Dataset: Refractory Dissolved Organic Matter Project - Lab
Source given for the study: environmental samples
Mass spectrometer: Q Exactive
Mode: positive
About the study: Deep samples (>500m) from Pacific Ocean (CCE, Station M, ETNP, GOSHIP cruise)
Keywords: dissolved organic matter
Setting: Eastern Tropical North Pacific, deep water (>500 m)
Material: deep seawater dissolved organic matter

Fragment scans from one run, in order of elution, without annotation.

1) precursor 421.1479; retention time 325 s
421.144;1.000 403.180;0.013 403.137;0.020 389.173;0.019 389.128;0.014 377.158;0.019 375.148;0.008 361.177;0.008 361.136;0.012 359.145;0.008
343.119;0.006 317.695;0.008 289.120;0.006 287.129;0.005 285.865;0.005 273.111;0.006 209.855;0.005 130.895;0.005 111.063;0.006 94.866;0.005
92.129;0.006 71.092;0.005 69.942;0.006

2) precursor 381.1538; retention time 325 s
381.149;1.000 363.194;0.060 363.150;0.073 353.178;0.046 353.141;0.074 349.215;0.046 349.177;0.077 349.140;0.633 345.173;0.044 335.155;0.042
331.119;0.050 321.184;0.047 321.147;0.144 307.168;0.051 307.133;0.057 303.120;0.095 293.118;0.052 289.146;0.045 289.114;0.061 285.110;0.070
275.125;0.072 271.099;0.047 261.112;0.066 257.118;0.063 257.082;0.044 243.102;0.053 233.117;0.045 229.086;0.057

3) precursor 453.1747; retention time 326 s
453.180;1.000 435.175;0.028 425.197;0.021 421.206;0.020 421.157;0.041 421.109;0.019 411.183;0.019 409.190;0.024 409.148;0.028 407.177;0.025
393.164;0.037 391.176;0.025 389.128;0.018 375.160;0.025 364.137;0.014 361.142;0.026 347.144;0.024 333.148;0.021 329.144;0.014 305.113;0.014
253.122;0.018 243.102;0.014 215.857;0.014 180.031;0.013 159.081;0.014 155.070;0.021 153.171;0.013 112.112;0.029

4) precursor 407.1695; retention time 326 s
407.175;1.000 389.166;0.028 389.120;0.014 379.328;0.011 375.196;0.018 375.154;0.069 375.108;0.017 365.111;0.012 363.141;0.046 361.177;0.010
357.183;0.010 350.248;0.010 347.163;0.032 347.123;0.026 345.165;0.010 332.655;0.018 329.138;0.012 303.699;0.010 291.770;0.010 269.118;0.012
203.005;0.012 197.847;0.010 151.075;0.010 110.135;0.009 101.863;0.015 92.879;0.009 70.898;0.009

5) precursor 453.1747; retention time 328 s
453.180;1.000 435.175;0.035 421.155;0.035 421.112;0.025 409.140;0.044 403.137;0.013 393.165;0.024 391.177;0.020 379.154;0.035 378.196;0.017
361.141;0.011 349.130;0.020 337.144;0.012 334.841;0.012 333.110;0.013 303.199;0.011 232.013;0.013 229.120;0.013 227.105;0.012 140.913;0.012
119.887;0.011 113.115;0.012 112.111;0.043 93.004;0.011 89.994;0.011 70.009;0.010 64.906;0.010

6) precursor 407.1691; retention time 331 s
407.173;1.000 389.160;0.025 389.119;0.023 385.083;0.011 379.163;0.019 375.157;0.045 375.108;0.028 363.140;0.036 347.156;0.034 347.118;0.022
333.146;0.014 315.130;0.010 301.146;0.015 264.857;0.010 259.096;0.017 243.099;0.009 231.166;0.010 201.088;0.010 158.027;0.011 143.887;0.009
60.976;0.008 60.057;0.007 59.040;0.009 54.053;0.008

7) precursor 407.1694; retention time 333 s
407.173;1.000 389.166;0.029 389.122;0.016 375.196;0.023 375.157;0.058 375.108;0.034 363.143;0.031 361.167;0.011 350.325;0.010 347.158;0.034
347.122;0.017 333.147;0.009 329.143;0.009 325.075;0.010 315.130;0.011 301.145;0.017 301.107;0.013 283.337;0.011 271.131;0.010 269.117;0.017
243.102;0.012 214.110;0.009 212.043;0.010 182.123;0.009 85.012;0.009 70.069;0.008 61.054;0.008 58.074;0.009

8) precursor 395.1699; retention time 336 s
395.172;1.000 385.005;0.031 384.001;0.121 370.820;0.030 367.159;0.067 363.159;0.047 351.140;0.053 334.201;0.032 302.695;0.027 280.695;0.029
279.102;0.030 271.128;0.028 271.096;0.032 257.778;0.026 245.119;0.032 165.065;0.031 100.086;0.027 100.050;0.028 71.038;0.024 64.043;0.028
51.021;0.023

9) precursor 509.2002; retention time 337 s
509.204;1.000 505.406;0.015 491.157;0.053 489.209;0.016 477.192;0.033 477.141;0.056 465.176;0.039 435.175;0.015 422.192;0.015 420.974;0.017
399.246;0.016 286.177;0.016 281.061;0.016 233.113;0.021 199.058;0.016 179.068;0.015 149.994;0.016 147.870;0.017 114.021;0.014 104.073;0.013
99.054;0.015 92.987;0.016 75.051;0.015 55.946;0.014

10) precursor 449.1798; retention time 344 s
431.177;0.731 417.165;0.684 417.123;0.768 405.194;0.471 405.146;1.000 389.166;0.681 371.156;0.354 229.005;0.271 219.748;0.291 215.200;0.248
213.797;0.264 213.203;0.275 197.081;0.262 155.175;0.269 114.142;0.282 102.118;0.263 100.974;0.246 85.890;0.278

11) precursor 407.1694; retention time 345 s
407.171;1.000 389.166;0.024 389.123;0.016 375.197;0.013 375.160;0.038 375.106;0.019 374.119;0.009 371.152;0.012 363.181;0.009 363.143;0.013
357.142;0.009 347.197;0.011 347.161;0.026 347.122;0.010 345.169;0.020 333.184;0.019 333.143;0.018 329.142;0.016 315.166;0.009 305.141;0.012
254.125;0.010 243.102;0.008 241.123;0.013 235.096;0.014 222.138;0.008 153.116;0.009 119.084;0.009 89.001;0.008

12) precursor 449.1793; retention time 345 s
431.174;0.897 430.277;0.283 425.219;0.267 417.165;0.974 417.116;0.886 405.193;0.461 405.150;1.000 389.170;0.525 389.121;0.414 387.176;0.529
381.879;0.275 366.026;0.258 180.937;0.264 154.873;0.284 101.891;0.287 95.015;0.294 76.943;0.236

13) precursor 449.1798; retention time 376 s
449.183;1.000 432.003;0.008 431.168;0.018 417.158;0.021 417.116;0.010 405.192;0.017 405.151;0.015 389.158;0.020 389.118;0.006 387.176;0.014
357.135;0.007 343.156;0.006 338.314;0.006 329.732;0.006 329.135;0.006 329.099;0.006 325.178;0.005 325.142;0.006 281.202;0.007 95.048;0.006

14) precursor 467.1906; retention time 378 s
456.004;0.244 455.114;0.153 449.183;0.729 435.171;0.531 435.129;0.646 423.204;0.296 423.163;0.487 407.188;0.305 405.191;0.300 395.910;0.166
393.171;0.169 386.168;0.177 347.164;0.171 297.115;0.167 284.127;0.162 279.136;0.172 277.103;0.164 249.111;0.250 243.138;0.156 243.100;0.168
227.106;0.187 201.092;0.172 193.085;0.155 158.853;0.154 135.079;0.153 108.044;0.158 51.910;1.000 51.906;0.855

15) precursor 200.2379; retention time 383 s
200.237;1.000 195.081;0.010 177.070;0.032 116.143;0.006

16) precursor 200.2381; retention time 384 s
200.237;1.000 195.081;0.009 177.070;0.030 116.143;0.008

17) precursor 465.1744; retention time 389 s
465.170;1.000 447.208;0.012 433.197;0.010 433.144;0.035 421.184;0.022 405.158;0.014 403.174;0.012 377.164;0.009 347.116;0.005 299.129;0.008
249.112;0.007 193.086;0.005

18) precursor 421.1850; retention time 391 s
421.191;1.000 403.176;0.050 389.179;0.115 389.115;0.039 377.158;0.041 375.181;0.052 371.149;0.037 361.171;0.047 361.130;0.056 357.166;0.025
347.149;0.034 343.155;0.051 343.118;0.030 329.140;0.038 329.103;0.025 325.145;0.032 315.156;0.031 315.125;0.027 301.139;0.035 301.110;0.030
297.149;0.030 287.128;0.025 283.131;0.037 273.110;0.030 269.118;0.032 255.138;0.023 241.123;0.023 229.123;0.023

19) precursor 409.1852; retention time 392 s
391.181;0.662 377.165;0.639 377.119;0.751 365.154;0.421 359.152;0.711 349.172;0.616 349.135;0.576 345.173;0.406 335.149;0.463 331.156;1.000
331.120;0.454 317.140;0.870 317.105;0.502 313.145;0.711 303.160;0.521 303.125;0.710 299.129;0.731 289.140;0.522 289.106;0.690 285.149;0.493
285.110;0.672 275.126;0.539 271.133;0.810 271.096;0.426 257.116;0.454 247.094;0.525 243.101;0.461 231.100;0.440

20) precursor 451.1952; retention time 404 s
434.184;0.409 433.188;1.000 419.174;0.907 419.133;0.716 407.207;0.502 407.163;0.900 405.200;0.387 401.165;0.432 391.183;0.630 391.141;0.556
377.165;0.384 375.144;0.464 373.162;0.707 359.149;0.756 359.114;0.407 355.154;0.472 341.140;0.563 331.157;0.506 327.161;0.392 327.122;0.397
317.139;0.377 313.144;0.685 299.128;0.434 295.134;0.407 285.148;0.473 257.118;0.379 231.102;0.456 193.085;0.397

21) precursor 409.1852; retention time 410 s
391.180;0.505 377.160;0.650 359.146;0.675 349.167;0.713 349.131;0.396 345.135;0.347 335.154;0.430 331.156;1.000 331.120;0.451 317.140;0.831
313.145;0.597 303.159;0.430 303.120;0.450 299.129;0.713 289.142;0.581 289.105;0.454 285.147;0.575 285.113;0.384 275.124;0.383 271.132;0.691
271.095;0.384 261.109;0.356 257.117;0.583 245.116;0.341 233.116;0.356 229.121;0.483 219.100;0.376 215.105;0.392

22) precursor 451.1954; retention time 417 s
433.187;0.896 419.171;1.000 419.131;0.520 407.211;0.600 407.160;0.688 401.163;0.523 391.182;0.599 391.136;0.590 377.162;0.470 373.164;0.765
359.151;0.890 345.171;0.456 341.138;0.729 331.118;0.418 327.160;0.440 327.125;0.530 317.139;0.560 313.144;0.767 299.129;0.460 285.113;0.457
281.117;0.488 275.128;0.396 271.132;0.514 257.117;0.517 253.122;0.481 243.100;0.429 233.117;0.411 167.069;0.394

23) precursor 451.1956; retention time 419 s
433.188;0.809 419.173;1.000 419.132;0.414 407.162;0.660 401.161;0.422 391.182;0.845 389.196;0.340 377.164;0.402 373.167;0.910 359.150;0.882
355.155;0.432 345.173;0.465 345.135;0.365 341.140;0.650 331.155;0.602 327.161;0.438 327.124;0.533 317.139;0.495 313.145;0.639 313.108;0.377
299.128;0.412 297.148;0.339 295.132;0.417 287.130;0.393 285.148;0.468 285.112;0.399 281.118;0.362 271.134;0.415

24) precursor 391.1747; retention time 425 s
391.176;1.000 373.204;0.061 373.166;0.096 359.151;0.168 345.172;0.091 341.140;0.085 331.156;0.171 331.120;0.069 327.161;0.059 317.177;0.053
317.141;0.091 313.181;0.070 313.145;0.169 313.109;0.049 299.166;0.055 299.129;0.124 285.150;0.107 285.112;0.068 281.117;0.057 271.132;0.115
271.096;0.064 267.138;0.050 257.153;0.050 257.116;0.078 253.122;0.066 243.137;0.054 229.122;0.049 149.023;0.075

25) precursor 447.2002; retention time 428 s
429.189;0.740 415.179;1.000 415.128;0.567 403.169;0.882 401.198;0.480 397.163;0.450 387.180;0.871 387.143;0.595 373.163;0.540 369.171;0.958
359.147;0.464 355.156;0.844 351.159;0.500 341.177;0.542 341.143;0.543 337.145;0.695 327.161;0.773 327.124;0.613 323.164;0.478 313.145;0.520
309.149;0.674 309.113;0.442 301.143;0.478 299.128;0.446 295.133;0.526 281.118;0.540 267.137;0.446 253.122;0.463

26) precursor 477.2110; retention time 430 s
477.213;1.000 459.205;0.051 445.194;0.059 445.136;0.051 433.177;0.046 427.177;0.030 417.198;0.038 417.155;0.027 415.210;0.024 403.177;0.025
399.181;0.047 385.164;0.040 381.169;0.025 371.182;0.032 367.151;0.041 357.170;0.040 353.174;0.025 353.137;0.029 343.154;0.024 339.159;0.039
339.123;0.028 329.138;0.026 325.144;0.033 325.106;0.026 301.142;0.024 283.132;0.025 53.023;0.069 53.019;0.100

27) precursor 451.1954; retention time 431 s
451.202;1.000 433.188;0.035 419.172;0.069 419.130;0.028 401.157;0.028 391.182;0.033 391.132;0.040 377.162;0.028 373.165;0.041 359.148;0.060
355.153;0.035 341.174;0.025 341.138;0.063 331.155;0.038 327.123;0.035 323.126;0.028 317.137;0.030 313.143;0.052 309.147;0.024 309.111;0.024
299.127;0.044 295.132;0.026 285.147;0.027 281.116;0.030 267.138;0.025 257.118;0.034 245.117;0.025 189.090;0.024

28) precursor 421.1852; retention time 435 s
421.187;1.000 403.173;0.064 389.158;0.081 375.182;0.042 371.148;0.053 361.165;0.091 361.128;0.035 357.173;0.034 357.133;0.031 347.148;0.052
343.191;0.037 343.154;0.103 329.174;0.047 329.138;0.088 325.142;0.045 315.158;0.057 315.122;0.037 311.163;0.034 311.126;0.063 301.142;0.073
301.106;0.036 297.147;0.045 287.127;0.039 283.132;0.066 273.111;0.033 269.117;0.054 255.138;0.034 241.123;0.033

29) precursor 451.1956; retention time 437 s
451.201;1.000 433.182;0.042 419.171;0.067 407.206;0.023 405.197;0.023 391.179;0.036 391.132;0.034 377.161;0.036 373.164;0.038 359.151;0.056
355.154;0.025 345.172;0.025 345.135;0.028 341.139;0.054 331.155;0.046 331.118;0.027 327.159;0.024 327.123;0.029 317.139;0.031 313.144;0.050
313.107;0.030 299.128;0.043 295.132;0.023 285.111;0.030 281.117;0.023 271.132;0.029 257.117;0.027 253.122;0.025

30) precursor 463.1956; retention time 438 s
463.200;1.000 445.232;0.011 445.178;0.023 431.170;0.043 419.209;0.032 419.168;0.010 417.192;0.011 413.161;0.010 403.180;0.024 401.195;0.013
389.161;0.012 387.181;0.013 385.204;0.016 385.165;0.016 375.180;0.009 371.149;0.019 357.170;0.010 353.141;0.015 343.156;0.011 339.195;0.010
329.140;0.010 325.143;0.016 311.164;0.011 301.144;0.010 297.149;0.011 269.117;0.010 257.116;0.009 159.117;0.010

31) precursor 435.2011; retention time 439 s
417.193;0.557 403.177;0.825 403.131;0.581 391.170;0.445 385.166;0.500 375.184;0.764 375.140;0.555 361.166;0.359 357.171;1.000 357.134;0.437
343.156;0.764 343.118;0.504 339.160;0.520 329.175;0.496 329.139;0.547 325.144;0.644 325.108;0.426 315.159;0.624 315.124;0.523 311.164;0.567
311.128;0.469 301.144;0.452 297.149;0.790 297.113;0.417 283.133;0.619 269.118;0.461 255.101;0.375 205.085;0.354

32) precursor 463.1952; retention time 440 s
463.200;1.000 445.225;0.012 445.178;0.021 431.170;0.038 419.209;0.027 419.167;0.009 417.194;0.009 403.177;0.019 403.138;0.011 401.196;0.012
389.161;0.008 387.180;0.010 385.200;0.010 385.165;0.009 371.150;0.010 367.152;0.012 357.169;0.012 353.176;0.012 353.138;0.012 343.155;0.013
329.139;0.010 325.142;0.014 315.159;0.009 297.150;0.012 287.127;0.010 257.116;0.009 245.115;0.009 163.074;0.008

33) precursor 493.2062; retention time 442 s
493.212;1.000 475.191;0.034 461.183;0.066 449.224;0.025 449.179;0.018 433.192;0.021 431.204;0.023 415.174;0.016 401.161;0.019 397.162;0.016
383.185;0.017 383.148;0.021 373.165;0.022 369.131;0.020 355.155;0.030 351.158;0.018 341.137;0.022 337.142;0.016 327.158;0.019 327.121;0.015
323.125;0.020 317.138;0.015 297.146;0.018 283.131;0.016 247.095;0.015 233.115;0.020 219.100;0.019 203.105;0.016

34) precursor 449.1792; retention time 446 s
449.174;1.000 431.212;0.032 417.198;0.029 417.148;0.043 405.188;0.035 389.199;0.020 389.157;0.033 375.142;0.017 373.161;0.018 371.185;0.031
371.152;0.025 357.171;0.031 357.134;0.021 353.176;0.021 339.154;0.024 339.131;0.023 329.176;0.022 329.139;0.026 325.181;0.022 325.144;0.021
315.160;0.019 315.124;0.016 311.163;0.016 311.129;0.027 301.144;0.017 297.112;0.018 283.133;0.023 167.070;0.017

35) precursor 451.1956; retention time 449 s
451.200;1.000 433.181;0.038 419.168;0.073 407.210;0.032 401.155;0.029 391.182;0.031 387.145;0.027 377.161;0.035 373.161;0.048 359.151;0.059
355.155;0.045 345.170;0.036 341.139;0.059 331.155;0.042 327.160;0.035 327.124;0.030 323.128;0.031 313.144;0.057 299.128;0.037 295.133;0.030
285.148;0.035 285.112;0.036 281.117;0.036 271.131;0.038 257.116;0.035 253.123;0.039 243.138;0.027 189.091;0.028

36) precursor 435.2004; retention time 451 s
417.188;0.586 403.177;0.749 391.171;0.336 385.164;0.416 375.180;0.717 375.142;0.585 361.165;0.476 357.170;1.000 347.148;0.316 343.154;0.793
343.117;0.387 339.158;0.487 329.170;0.437 329.138;0.453 325.143;0.564 315.159;0.726 315.123;0.435 311.164;0.438 311.127;0.395 301.142;0.389
297.147;0.670 297.112;0.424 287.126;0.378 283.132;0.469 269.153;0.338 269.116;0.340 255.138;0.419 255.102;0.330

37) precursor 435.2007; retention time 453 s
417.192;0.797 403.176;0.957 403.128;0.409 389.197;0.417 385.164;0.574 375.181;0.823 375.141;0.582 361.165;0.430 357.170;1.000 343.154;0.789
343.118;0.440 339.158;0.513 329.174;0.509 329.138;0.591 325.142;0.770 315.159;0.603 315.122;0.416 311.158;0.441 311.132;0.404 301.142;0.427
297.147;0.606 287.126;0.450 283.132;0.367 273.111;0.380 269.153;0.364 269.118;0.470 241.122;0.421 231.101;0.347

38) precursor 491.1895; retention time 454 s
473.223;0.556 459.214;0.937 459.167;1.000 447.196;0.874 441.195;0.526 431.216;0.564 431.162;0.619 413.201;0.451 399.182;0.427 399.146;0.503
395.188;0.438 385.167;0.500 381.170;0.533 371.186;0.512 367.154;0.502 357.171;0.427 353.175;0.671 343.155;0.405 339.161;0.482 339.124;0.520
335.164;0.493 325.144;0.462 321.113;0.414 283.133;0.451 245.117;0.469 215.105;0.398 191.106;0.402 135.080;0.442

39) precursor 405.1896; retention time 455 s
405.192;1.000 387.182;0.095 373.166;0.141 373.128;0.053 359.187;0.085 355.155;0.077 345.171;0.149 345.135;0.095 341.176;0.046 331.155;0.073
327.160;0.171 327.124;0.059 317.139;0.058 313.145;0.143 313.108;0.060 309.149;0.060 299.165;0.095 299.128;0.070 295.134;0.087 285.149;0.106
285.111;0.065 281.153;0.051 271.132;0.060 271.096;0.048 267.138;0.074 257.154;0.052 257.117;0.063 253.122;0.060

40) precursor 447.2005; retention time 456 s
447.206;1.000 429.185;0.053 415.174;0.060 403.211;0.028 401.199;0.026 397.163;0.034 387.182;0.058 387.141;0.042 383.186;0.024 373.166;0.039
369.208;0.033 369.171;0.068 359.148;0.025 355.156;0.054 351.161;0.032 341.176;0.040 341.140;0.027 337.145;0.041 327.161;0.041 327.125;0.038
323.165;0.028 323.129;0.029 313.145;0.031 313.108;0.024 309.149;0.050 299.165;0.028 299.128;0.025 281.118;0.028

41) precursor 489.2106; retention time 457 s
489.216;1.000 471.193;0.041 457.185;0.043 445.227;0.033 443.205;0.019 429.193;0.036 427.210;0.016 411.177;0.030 401.196;0.016 397.162;0.027
383.185;0.027 383.148;0.016 379.191;0.017 379.152;0.022 369.167;0.028 355.154;0.020 351.194;0.022 351.156;0.024 337.179;0.018 337.142;0.033
323.163;0.021 323.125;0.017 311.164;0.018 309.147;0.022 305.151;0.017 215.105;0.016 187.110;0.018 177.089;0.017

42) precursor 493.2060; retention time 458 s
493.209;1.000 475.246;0.025 475.196;0.016 461.182;0.045 449.222;0.030 433.187;0.022 415.178;0.021 401.159;0.024 397.166;0.015 383.151;0.020
373.168;0.016 369.172;0.020 355.156;0.018 341.140;0.021 337.145;0.015 327.162;0.016 327.125;0.018 323.129;0.018 299.128;0.019 283.133;0.015
281.118;0.016 261.112;0.019 259.133;0.015 205.086;0.017 201.091;0.015 195.101;0.018 189.091;0.018 177.091;0.016

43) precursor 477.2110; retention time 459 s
459.201;0.752 445.190;0.732 445.147;0.398 433.225;0.325 433.176;0.461 431.210;0.337 427.176;0.328 417.194;0.653 403.177;0.326 399.177;0.472
385.165;0.555 381.171;0.344 371.151;0.343 367.192;0.340 367.154;0.514 357.171;0.616 357.134;0.325 353.175;0.348 353.137;0.400 343.155;0.487
341.176;0.310 339.160;0.626 325.144;0.454 315.123;0.363 311.164;0.410 297.148;0.328 53.023;1.000 53.019;0.712

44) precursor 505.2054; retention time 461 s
505.203;1.000 487.234;0.020 487.201;0.020 473.220;0.026 473.169;0.034 461.215;0.028 445.187;0.020 429.190;0.011 427.215;0.012 413.160;0.015
409.203;0.011 385.203;0.011 385.162;0.025 383.186;0.011 371.150;0.011 367.191;0.014 367.154;0.019 353.174;0.015 353.138;0.013 339.161;0.015
329.139;0.013 325.143;0.020 311.128;0.016 259.131;0.011 215.106;0.013 177.090;0.014 165.090;0.011 161.095;0.014

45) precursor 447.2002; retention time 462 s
447.204;1.000 429.239;0.027 429.186;0.038 415.174;0.062 397.162;0.037 387.184;0.057 387.145;0.031 373.167;0.037 369.208;0.030 369.172;0.059
355.192;0.030 355.156;0.060 355.119;0.028 351.160;0.040 341.177;0.042 341.140;0.036 337.181;0.028 337.145;0.043 327.161;0.059 327.124;0.026
323.165;0.038 323.129;0.027 313.145;0.040 309.150;0.053 309.113;0.028 295.133;0.036 281.153;0.026 281.116;0.028

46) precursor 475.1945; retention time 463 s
475.191;1.000 457.231;0.028 457.185;0.023 443.212;0.018 443.162;0.043 431.205;0.030 415.171;0.032 401.196;0.020 401.158;0.018 397.203;0.022
397.164;0.018 383.186;0.017 383.150;0.018 379.192;0.022 369.171;0.021 365.177;0.019 365.138;0.017 355.155;0.027 351.161;0.022 351.122;0.015
341.176;0.016 337.142;0.025 327.161;0.016 323.165;0.019 323.129;0.016 309.148;0.017 271.132;0.015 269.117;0.017

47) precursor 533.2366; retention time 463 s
515.228;0.636 501.223;1.000 501.174;0.683 489.255;0.364 489.202;0.648 473.216;0.443 473.189;0.413 471.238;0.329 455.208;0.522 395.186;0.487
381.170;0.349 367.153;0.354 357.169;0.347 353.137;0.371 335.164;0.406 335.126;0.367 261.111;0.333 257.117;0.354 231.136;0.370 231.100;0.341
217.122;0.355 181.086;0.342 175.111;0.334 175.076;0.382 147.079;0.319 135.080;0.341 133.101;0.430 109.064;0.427

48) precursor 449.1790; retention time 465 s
431.211;0.445 417.197;0.606 417.147;1.000 405.186;0.541 399.182;0.533 389.199;0.697 389.156;0.824 375.143;0.430 371.187;0.961 371.150;0.555
357.171;0.772 357.135;0.486 353.176;0.637 343.155;0.502 339.160;0.536 339.123;0.509 329.175;0.647 329.139;0.789 325.144;0.677 315.157;0.441
311.164;0.559 311.128;0.681 301.143;0.479 297.145;0.467 297.116;0.438 283.133;0.599 269.117;0.425 219.100;0.467

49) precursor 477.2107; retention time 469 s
459.198;0.516 445.185;0.834 433.229;0.380 433.172;0.410 427.175;0.343 417.191;0.597 403.169;0.365 399.182;0.574 385.203;0.369 385.164;0.674
385.123;0.369 381.168;0.374 371.145;0.385 367.192;0.362 367.155;0.520 357.171;0.583 357.134;0.366 353.173;0.378 353.138;0.423 343.155;0.391
339.160;0.541 325.144;0.526 307.133;0.359 297.149;0.392 269.117;0.356 215.106;0.341 53.023;1.000 53.019;0.714

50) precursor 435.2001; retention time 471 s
435.206;1.000 417.190;0.051 403.176;0.083 385.163;0.037 375.181;0.082 375.142;0.041 371.149;0.046 361.165;0.051 357.171;0.096 343.155;0.076
343.118;0.051 339.160;0.059 329.174;0.040 329.137;0.043 325.144;0.065 315.160;0.074 315.123;0.045 311.164;0.050 311.128;0.043 301.144;0.047
297.149;0.075 297.112;0.038 287.128;0.039 283.133;0.069 271.132;0.034 259.131;0.033 255.138;0.040 241.122;0.038

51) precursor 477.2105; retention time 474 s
477.217;1.000 459.246;0.021 459.194;0.030 445.186;0.063 433.227;0.026 427.172;0.030 417.192;0.041 403.173;0.028 399.180;0.033 385.166;0.033
381.170;0.022 371.188;0.023 371.151;0.023 367.151;0.040 357.171;0.045 357.135;0.021 353.176;0.028 353.139;0.022 339.160;0.043 325.143;0.043
321.149;0.024 311.165;0.023 311.129;0.026 307.134;0.024 297.149;0.023 215.106;0.020 53.023;0.064 53.019;0.038
